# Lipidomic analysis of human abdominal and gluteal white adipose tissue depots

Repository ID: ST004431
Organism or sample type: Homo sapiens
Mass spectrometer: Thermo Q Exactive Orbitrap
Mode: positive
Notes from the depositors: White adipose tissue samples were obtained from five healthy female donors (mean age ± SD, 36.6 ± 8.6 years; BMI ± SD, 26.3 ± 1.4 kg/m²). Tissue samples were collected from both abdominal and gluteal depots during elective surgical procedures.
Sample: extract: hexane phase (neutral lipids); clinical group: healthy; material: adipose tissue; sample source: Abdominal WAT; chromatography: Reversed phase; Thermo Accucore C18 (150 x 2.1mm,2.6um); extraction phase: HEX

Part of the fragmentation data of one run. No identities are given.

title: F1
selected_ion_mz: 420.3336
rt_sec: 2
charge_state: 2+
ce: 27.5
masses: [65.9213, 65.9233, 83.0861, 89.0603, 90.9773, 95.0861, 107.0707, 107.0861, 109.1016, 121.1014, 133.0863, 135.1171, 149.1327, 151.0965, 153.1275, 164.9209, 171.1380, 191.1797, 195.1229, 209.1904, 284.8501, 294.8788]
heights: [14, 13, 19, 32, 8, 27, 9, 14, 22, 20, 30, 100, 13, 25, 19, 12, 8, 39, 97, 10, 8, 17]

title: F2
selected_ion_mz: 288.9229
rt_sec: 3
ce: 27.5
masses: [90.9773, 96.9633, 220.9348]
heights: [100, 3, 11]

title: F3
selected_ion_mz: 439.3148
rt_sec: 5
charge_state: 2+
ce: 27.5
masses: [65.7102, 80.9486, 81.0705, 83.0862, 89.0603, 90.0637, 96.9649, 107.0860, 109.1017, 121.1016, 133.0862, 135.1171, 149.1176, 149.1326, 177.1126, 191.1796, 239.1487, 240.1524, 283.1758, 327.2014, 371.1631, 371.2293]
heights: [48, 8, 12, 12, 100, 8, 18, 13, 11, 14, 94, 62, 16, 12, 19, 20, 19, 7, 13, 8, 53, 9]

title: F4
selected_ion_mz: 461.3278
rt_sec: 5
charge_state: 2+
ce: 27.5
masses: [65.7578, 65.7595, 80.9485, 83.0861, 89.0603, 92.4144, 96.9642, 107.0707, 107.0860, 107.9671, 119.0859, 121.1014, 133.0862, 135.1171, 136.1204, 142.7581, 149.1172, 164.9210, 177.1124, 191.1797, 195.1235, 327.2032]
heights: [9, 67, 8, 20, 98, 7, 28, 15, 13, 10, 10, 14, 100, 75, 8, 8, 11, 7, 22, 23, 8, 7]

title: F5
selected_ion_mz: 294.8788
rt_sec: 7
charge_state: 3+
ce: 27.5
masses: [80.9486, 90.9772, 95.0860, 96.9223, 96.9637, 158.9643, 164.9208, 226.8911, 244.9015, 266.8934, 277.2165, 286.9486, 294.8790]
heights: [2, 6, 2, 12, 9, 3, 100, 6, 10, 3, 5, 8, 3]

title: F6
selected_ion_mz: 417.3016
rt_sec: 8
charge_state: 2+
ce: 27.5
masses: [66.3492, 66.3515, 66.3575, 66.3589, 66.3604, 80.9486, 82.9456, 83.0862, 89.0603, 96.9644, 107.0707, 107.0861, 121.1018, 133.0862, 135.1171, 149.1331, 164.9206, 177.1125, 191.1795, 220.9350, 239.1493, 327.2019]
heights: [10, 32, 13, 18, 15, 11, 22, 16, 94, 22, 12, 14, 11, 100, 72, 11, 10, 24, 13, 15, 14, 13]

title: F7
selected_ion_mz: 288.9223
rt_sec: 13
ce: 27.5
masses: [90.9773, 96.9646, 220.9348]
heights: [100, 3, 10]

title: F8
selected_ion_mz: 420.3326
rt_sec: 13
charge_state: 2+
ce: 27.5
masses: [66.3540, 80.9486, 83.0861, 89.0603, 90.9773, 95.0862, 96.9635, 107.0861, 109.1016, 121.1017, 133.0861, 135.1171, 149.1328, 151.0967, 153.1277, 164.9205, 191.1797, 195.1230, 209.1903, 284.8501, 294.8789, 318.8453]
heights: [12, 8, 12, 45, 9, 27, 10, 14, 19, 18, 29, 95, 12, 17, 23, 16, 44, 100, 9, 8, 11, 9]

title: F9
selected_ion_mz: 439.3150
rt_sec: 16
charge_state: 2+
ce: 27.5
masses: [65.7603, 65.7623, 81.0706, 83.0863, 89.0603, 93.0705, 96.9629, 96.9662, 107.0709, 107.0861, 121.1015, 133.0862, 134.0894, 135.1171, 149.1175, 149.1327, 177.1124, 191.1798, 239.1495, 240.1530, 283.1751, 371.1625]
heights: [24, 29, 11, 9, 100, 8, 16, 10, 10, 13, 16, 94, 12, 71, 17, 11, 33, 18, 24, 11, 10, 57]

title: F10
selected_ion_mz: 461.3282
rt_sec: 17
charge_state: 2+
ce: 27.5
masses: [66.0179, 66.0198, 83.0862, 87.0448, 89.0603, 96.9651, 107.0860, 119.0860, 121.1015, 131.0704, 133.0862, 135.1171, 149.1176, 149.1328, 164.9211, 177.1127, 191.1799, 221.1388, 262.8961, 282.6164, 283.1756, 327.2023]
heights: [16, 26, 11, 7, 100, 15, 15, 7, 25, 6, 75, 62, 23, 7, 8, 23, 17, 6, 6, 6, 9, 6]

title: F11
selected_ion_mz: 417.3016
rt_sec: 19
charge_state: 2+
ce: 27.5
masses: [66.2619, 82.9455, 83.0861, 89.0603, 90.9773, 93.0704, 96.9633, 96.9661, 107.0709, 107.0860, 121.1018, 133.0862, 135.1172, 137.7590, 149.1175, 177.1125, 191.1798, 195.1235, 239.1489, 283.1761, 327.2023, 508.1821]
heights: [51, 21, 9, 100, 15, 13, 20, 10, 12, 11, 8, 93, 89, 8, 25, 23, 24, 13, 15, 17, 16, 10]

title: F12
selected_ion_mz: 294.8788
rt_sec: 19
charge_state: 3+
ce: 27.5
masses: [66.3517, 66.3542, 66.3600, 66.3615, 80.9485, 90.9772, 96.9224, 96.9651, 158.9644, 164.9207, 226.8911, 244.9016, 277.2168, 286.9484]
heights: [3, 6, 3, 3, 2, 9, 12, 4, 4, 100, 10, 11, 6, 11]

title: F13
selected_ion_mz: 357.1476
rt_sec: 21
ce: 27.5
masses: [80.9485, 90.9772, 96.9633, 107.9753, 133.0861, 164.9207, 185.9776, 207.1508, 220.9348, 220.9892, 221.2314, 247.2433, 261.1642, 272.0548, 280.9925, 286.9493, 290.1925, 357.1473]
heights: [5, 77, 12, 3, 4, 6, 3, 4, 76, 3, 3, 3, 3, 3, 6, 3, 4, 100]

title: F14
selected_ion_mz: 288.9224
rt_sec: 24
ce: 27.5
masses: [90.9772, 220.9347]
heights: [100, 12]

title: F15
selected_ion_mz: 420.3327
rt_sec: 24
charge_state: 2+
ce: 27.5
masses: [69.0706, 83.0861, 89.0603, 90.9773, 95.0861, 96.9655, 107.0860, 109.1016, 121.1015, 133.0862, 135.1171, 149.1328, 151.0968, 153.1275, 164.9207, 177.1124, 180.8945, 191.1796, 195.1230, 209.1906, 294.8787, 360.8925]
heights: [6, 15, 29, 8, 21, 13, 12, 12, 17, 23, 87, 6, 17, 19, 13, 7, 6, 43, 100, 7, 14, 7]

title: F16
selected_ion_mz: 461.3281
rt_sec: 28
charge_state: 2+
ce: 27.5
masses: [66.0191, 66.0210, 83.0862, 87.0447, 89.0603, 96.9649, 107.0708, 107.0859, 119.0860, 121.1017, 133.0862, 135.1171, 136.1206, 149.1175, 149.1330, 177.1126, 191.1798, 195.1233, 239.1492, 283.1752, 327.2016, 659.6527]
heights: [12, 34, 13, 8, 100, 16, 8, 13, 10, 17, 98, 85, 8, 13, 8, 14, 19, 10, 8, 9, 7, 7]

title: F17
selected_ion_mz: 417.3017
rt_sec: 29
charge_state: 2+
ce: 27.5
masses: [66.4712, 66.4730, 80.9486, 82.9455, 83.0863, 89.0603, 90.9773, 96.9622, 96.9650, 107.0861, 121.1015, 133.0862, 135.1171, 149.1175, 149.1329, 177.1120, 191.1798, 195.1229, 239.1488, 283.1756, 327.2016, 357.1466]
heights: [13, 43, 15, 14, 14, 100, 21, 11, 19, 15, 22, 87, 93, 14, 19, 16, 27, 11, 19, 24, 11, 13]

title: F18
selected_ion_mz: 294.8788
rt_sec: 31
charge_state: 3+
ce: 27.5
masses: [65.9765, 65.9784, 90.9773, 96.9224, 96.9640, 103.0757, 109.0655, 109.1014, 137.0598, 158.9646, 164.9208, 167.1432, 226.8913, 244.9019, 266.8934, 267.9185, 277.2167, 286.9485, 294.8785]
heights: [2, 12, 10, 16, 6, 3, 3, 2, 3, 5, 100, 2, 5, 13, 3, 3, 5, 13, 2]

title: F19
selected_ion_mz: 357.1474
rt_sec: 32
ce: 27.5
masses: [55.0017, 80.9485, 90.9772, 95.0862, 96.9629, 135.1169, 164.9210, 179.0696, 220.9348, 288.9229, 357.1475]
heights: [4, 5, 87, 7, 13, 4, 5, 4, 66, 5, 100]

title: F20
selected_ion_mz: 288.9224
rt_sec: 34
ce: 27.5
masses: [90.9772, 220.9348]
heights: [100, 13]

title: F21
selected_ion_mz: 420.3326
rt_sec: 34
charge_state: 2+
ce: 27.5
masses: [66.3558, 80.9484, 83.0862, 89.0603, 90.9772, 95.0861, 96.9639, 107.0860, 109.1017, 121.1015, 133.0862, 135.1170, 149.1326, 151.0966, 153.1275, 164.9208, 171.1385, 191.1797, 195.1230, 209.1907, 294.8789, 318.8459]
heights: [10, 8, 14, 35, 8, 23, 10, 16, 14, 18, 27, 97, 10, 19, 23, 13, 8, 42, 100, 8, 15, 8]

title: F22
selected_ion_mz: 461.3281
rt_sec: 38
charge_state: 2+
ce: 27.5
masses: [66.0206, 66.0226, 83.0863, 89.0603, 96.9633, 107.0708, 107.0861, 121.1016, 133.0862, 135.1171, 136.1203, 149.1175, 149.1328, 164.9210, 177.1124, 191.1798, 195.1237, 239.1497, 283.1758, 327.2013, 371.2291, 592.4167]
heights: [41, 8, 7, 87, 20, 7, 9, 14, 100, 70, 10, 9, 14, 11, 18, 16, 7, 7, 11, 10, 12, 7]

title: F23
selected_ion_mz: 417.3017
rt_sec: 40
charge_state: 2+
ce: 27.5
masses: [66.4712, 66.4728, 82.9456, 89.0603, 90.9773, 96.9632, 107.0707, 107.0861, 107.9671, 119.0860, 133.0862, 135.1171, 149.1173, 149.1328, 164.9208, 177.1125, 191.1801, 239.1487, 283.1758, 327.2018, 357.1465, 371.2278]
heights: [8, 40, 8, 100, 10, 16, 10, 12, 11, 8, 94, 73, 9, 14, 9, 25, 23, 14, 13, 15, 20, 8]

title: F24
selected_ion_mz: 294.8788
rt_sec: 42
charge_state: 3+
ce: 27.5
masses: [65.8787, 80.9485, 81.0706, 89.0604, 90.9772, 96.9223, 96.9651, 103.0758, 137.0600, 149.1328, 158.9642, 164.9208, 167.1431, 193.1584, 226.8914, 244.9016, 277.2169, 286.9485, 294.8799]
heights: [16, 2, 3, 3, 9, 12, 6, 3, 3, 2, 5, 100, 3, 3, 7, 12, 12, 15, 2]

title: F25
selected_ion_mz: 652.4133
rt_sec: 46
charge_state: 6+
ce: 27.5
masses: [278.8949, 283.1755, 288.9222, 309.1911, 327.2033, 339.2900, 362.9248, 442.5844, 449.0438, 617.5135, 635.3866, 652.4130, 1339.8784, 1498.5083, 1788.8160, 1802.7777, 3253.2271, 3875.8379]
heights: [21, 57, 42, 43, 27, 57, 19, 20, 21, 100, 75, 24, 26, 26, 24, 27, 33, 29]

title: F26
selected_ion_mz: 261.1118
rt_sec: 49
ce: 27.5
masses: [217.1048, 243.1012, 261.1123]
heights: [5, 20, 100]

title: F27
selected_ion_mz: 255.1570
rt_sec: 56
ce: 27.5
masses: [57.0707, 58.0659, 81.0705, 95.0861, 96.9651, 98.9847, 99.0446, 107.0859, 107.9672, 109.1016, 111.0445, 119.0858, 121.1017, 123.1171, 135.0807, 135.1169, 149.1326, 181.0860, 195.1383, 209.1164, 237.1854, 255.1570]
heights: [5, 2, 3, 3, 4, 2, 2, 2, 3, 5, 3, 2, 3, 3, 2, 2, 3, 3, 4, 2, 3, 100]

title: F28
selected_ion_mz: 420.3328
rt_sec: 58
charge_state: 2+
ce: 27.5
masses: [66.3198, 66.3218, 83.0861, 89.0603, 90.9773, 93.0704, 95.0862, 107.0709, 107.0860, 109.1016, 121.1016, 133.0862, 135.1171, 149.1329, 151.0967, 153.1275, 177.1123, 191.1797, 195.1231, 209.1903, 294.8790, 318.8462]
heights: [9, 10, 12, 32, 8, 7, 24, 8, 12, 13, 22, 26, 87, 9, 21, 24, 9, 52, 100, 10, 11, 7]

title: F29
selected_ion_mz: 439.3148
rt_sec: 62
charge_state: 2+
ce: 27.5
masses: [66.3567, 69.0706, 83.0862, 89.0603, 96.9641, 107.0707, 107.0859, 121.1016, 133.0861, 134.0896, 135.1170, 149.1174, 149.1328, 177.1123, 191.1796, 195.1230, 239.1492, 283.1755, 310.1335, 327.2021, 371.1630, 415.2540]
heights: [13, 5, 10, 100, 6, 8, 19, 16, 87, 7, 64, 17, 7, 18, 20, 9, 17, 8, 23, 8, 81, 6]

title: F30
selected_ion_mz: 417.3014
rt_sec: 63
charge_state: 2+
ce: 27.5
masses: [66.3571, 69.0706, 80.9484, 83.0862, 89.0603, 96.9644, 107.0708, 107.0861, 119.0858, 120.0894, 121.1016, 133.0862, 135.1171, 149.1175, 151.0970, 177.1127, 191.1799, 195.1230, 239.1496, 283.1754, 327.2027, 357.1474]
heights: [29, 9, 10, 17, 98, 16, 12, 17, 18, 14, 22, 100, 90, 18, 8, 24, 25, 9, 14, 24, 13, 53]
